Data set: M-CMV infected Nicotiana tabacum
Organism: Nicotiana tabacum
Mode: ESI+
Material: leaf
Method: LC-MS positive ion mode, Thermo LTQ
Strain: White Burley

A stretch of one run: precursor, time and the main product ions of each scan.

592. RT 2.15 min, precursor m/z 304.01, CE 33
10-30% | 199.00
>30% | 286.81

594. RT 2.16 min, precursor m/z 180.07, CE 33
<10% | 131.97; 160.93
10-30% | 135.02; 162.10
>30% | 133.00; 133.97; 163.03

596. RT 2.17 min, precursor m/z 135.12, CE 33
>30% | 88.91; 134.93

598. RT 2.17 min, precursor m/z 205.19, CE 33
<10% | 169.10; 174.02; 187.89
10-30% | 148.90
>30% | 170.13; 186.02; 186.98

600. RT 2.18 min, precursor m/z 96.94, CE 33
<10% | 67.99; 68.96
>30% | 96.83

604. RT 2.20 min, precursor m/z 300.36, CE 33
<10% | 123.00; 143.17; 158.93; 202.11; 216.18; 230.22; 251.27
10-30% | 193.67; 234.34; 272.20
>30% | 193.06; 250.35

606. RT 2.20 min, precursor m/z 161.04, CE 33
>30% | 144.03

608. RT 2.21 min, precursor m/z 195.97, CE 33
<10% | 177.08; 178.03; 181.71
10-30% | 163.23
>30% | 163.93

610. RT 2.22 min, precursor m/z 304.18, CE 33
<10% | 286.14
10-30% | 199.11
>30% | 286.83

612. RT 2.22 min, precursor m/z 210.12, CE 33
>30% | 191.25; 192.20; 193.14

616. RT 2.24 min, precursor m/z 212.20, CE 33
<10% | 195.20
10-30% | 192.17
>30% | 193.14; 194.12

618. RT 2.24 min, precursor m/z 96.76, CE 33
10-30% | 95.86
>30% | 96.93

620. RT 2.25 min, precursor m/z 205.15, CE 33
>30% | 188.05

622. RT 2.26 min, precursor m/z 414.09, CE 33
<10% | 146.02; 191.09; 193.04
10-30% | 192.07
>30% | 188.07; 205.11; 209.14; 210.19

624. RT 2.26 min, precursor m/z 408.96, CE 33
<10% | 146.08
>30% | 187.99; 205.04

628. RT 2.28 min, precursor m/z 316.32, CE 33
<10% | 102.90; 114.98; 127.96; 184.03
10-30% | 123.11
>30% | 101.93

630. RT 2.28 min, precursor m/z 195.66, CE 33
<10% | 176.98; 178.03; 181.96
10-30% | 163.21
>30% | 164.00

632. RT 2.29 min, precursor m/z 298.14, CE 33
<10% | 162.85
>30% | 135.96

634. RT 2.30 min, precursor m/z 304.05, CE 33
10-30% | 199.06; 286.23
>30% | 286.93

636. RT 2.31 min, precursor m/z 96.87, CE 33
>30% | 95.89; 96.94

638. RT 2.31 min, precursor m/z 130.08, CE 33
<10% | 73.99
>30% | 129.95

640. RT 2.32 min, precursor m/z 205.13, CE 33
10-30% | 149.01; 169.07; 169.90
>30% | 186.15; 187.12; 188.11

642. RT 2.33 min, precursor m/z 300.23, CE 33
<10% | 101.98; 123.00; 234.27
10-30% | 216.06
>30% | 193.19

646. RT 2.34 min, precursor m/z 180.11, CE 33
<10% | 105.05; 131.87; 161.09
10-30% | 134.93; 162.16
>30% | 132.98; 133.98; 163.02

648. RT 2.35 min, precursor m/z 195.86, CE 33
<10% | 177.09; 178.01; 181.60
10-30% | 163.08
>30% | 163.97

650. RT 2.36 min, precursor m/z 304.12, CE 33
10-30% | 199.03; 286.28
>30% | 286.95

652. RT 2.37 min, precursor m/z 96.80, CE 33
>30% | 95.85; 96.88

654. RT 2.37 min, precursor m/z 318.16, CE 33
<10% | 121.00; 179.10; 180.09; 282.82
10-30% | 187.05; 264.48
>30% | 204.98; 229.04; 247.10; 265.21; 300.90

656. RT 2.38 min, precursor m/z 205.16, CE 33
10-30% | 148.86; 169.13; 170.04; 187.91
>30% | 186.09; 187.01

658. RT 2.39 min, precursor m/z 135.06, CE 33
<10% | 106.88; 117.01
>30% | 88.91; 135.01

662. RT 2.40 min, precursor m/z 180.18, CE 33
<10% | 148.01
10-30% | 131.92; 135.02; 161.06; 162.12
>30% | 133.00; 133.98; 162.97

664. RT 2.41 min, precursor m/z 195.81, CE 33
<10% | 177.09; 181.78
10-30% | 163.06
>30% | 163.94

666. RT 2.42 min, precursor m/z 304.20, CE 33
10-30% | 199.12; 286.20
>30% | 286.97

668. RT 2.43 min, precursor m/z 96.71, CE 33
<10% | 68.01; 68.92; 78.91
>30% | 96.83

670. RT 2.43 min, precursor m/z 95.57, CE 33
>30% | 94.83; 95.81

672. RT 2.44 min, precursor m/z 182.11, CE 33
<10% | 82.91; 104.93; 121.06; 136.03; 147.04; 148.96
10-30% | 149.87; 163.13; 165.05
>30% | 133.03; 133.97; 135.02; 164.07

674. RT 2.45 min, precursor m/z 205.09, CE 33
<10% | 187.96
10-30% | 148.96; 168.97; 170.00
>30% | 186.01; 187.03

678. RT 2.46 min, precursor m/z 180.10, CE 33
<10% | 152.02; 160.87
10-30% | 131.98; 135.04; 151.04; 162.02
>30% | 133.03; 134.06; 162.96

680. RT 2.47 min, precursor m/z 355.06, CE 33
>30% | 193.10

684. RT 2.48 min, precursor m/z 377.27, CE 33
<10% | 184.93; 216.14; 359.14
>30% | 214.98

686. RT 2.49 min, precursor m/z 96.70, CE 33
>30% | 95.88; 96.91

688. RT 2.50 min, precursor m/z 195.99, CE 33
<10% | 162.94; 177.09; 178.17; 181.63
>30% | 163.89

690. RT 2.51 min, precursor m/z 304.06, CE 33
<10% | 224.96
10-30% | 199.09; 286.38
>30% | 286.99

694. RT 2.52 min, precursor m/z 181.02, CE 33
<10% | 131.89; 162.17; 164.05
10-30% | 134.98; 148.92
>30% | 132.90; 133.97; 163.05

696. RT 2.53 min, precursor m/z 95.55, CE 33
>30% | 94.92; 95.94

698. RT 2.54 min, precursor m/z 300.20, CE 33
>30% | 283.26

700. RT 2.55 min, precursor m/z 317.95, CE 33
<10% | 180.15; 300.07
>30% | 138.99; 300.74

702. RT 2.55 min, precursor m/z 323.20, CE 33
<10% | 186.01
10-30% | 161.10
>30% | 184.94; 203.01

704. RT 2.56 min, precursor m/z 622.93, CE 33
>30% | 323.11

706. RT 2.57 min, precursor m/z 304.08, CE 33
10-30% | 199.05; 286.35
>30% | 286.98

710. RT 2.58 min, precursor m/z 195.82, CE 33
<10% | 177.02
10-30% | 163.17
>30% | 163.93

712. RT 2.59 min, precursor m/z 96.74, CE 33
>30% | 95.93; 96.95

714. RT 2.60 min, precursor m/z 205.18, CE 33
<10% | 169.24; 188.01
10-30% | 149.01; 170.00
>30% | 185.99; 187.08

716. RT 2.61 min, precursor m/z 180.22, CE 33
<10% | 131.93; 134.94; 161.15
10-30% | 162.50
>30% | 133.00; 133.99; 151.05; 152.04; 163.12

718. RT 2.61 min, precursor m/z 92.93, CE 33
<10% | 56.90; 59.89; 61.73; 75.02
10-30% | 60.88
>30% | 92.85

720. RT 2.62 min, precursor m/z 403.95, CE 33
<10% | 180.08
10-30% | 207.11
>30% | 225.03

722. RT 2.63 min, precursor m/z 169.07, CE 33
>30% | 150.99

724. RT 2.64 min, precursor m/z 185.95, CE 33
<10% | 111.09; 139.04
10-30% | 156.97; 168.08
>30% | 109.94; 167.01; 169.11

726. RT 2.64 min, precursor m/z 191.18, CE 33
<10% | 109.17; 114.98; 119.08; 121.00; 131.87; 143.97; 160.01; 191.28
10-30% | 161.01; 172.04; 173.94
>30% | 173.01

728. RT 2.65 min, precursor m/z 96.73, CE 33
<10% | 68.94
>30% | 96.91
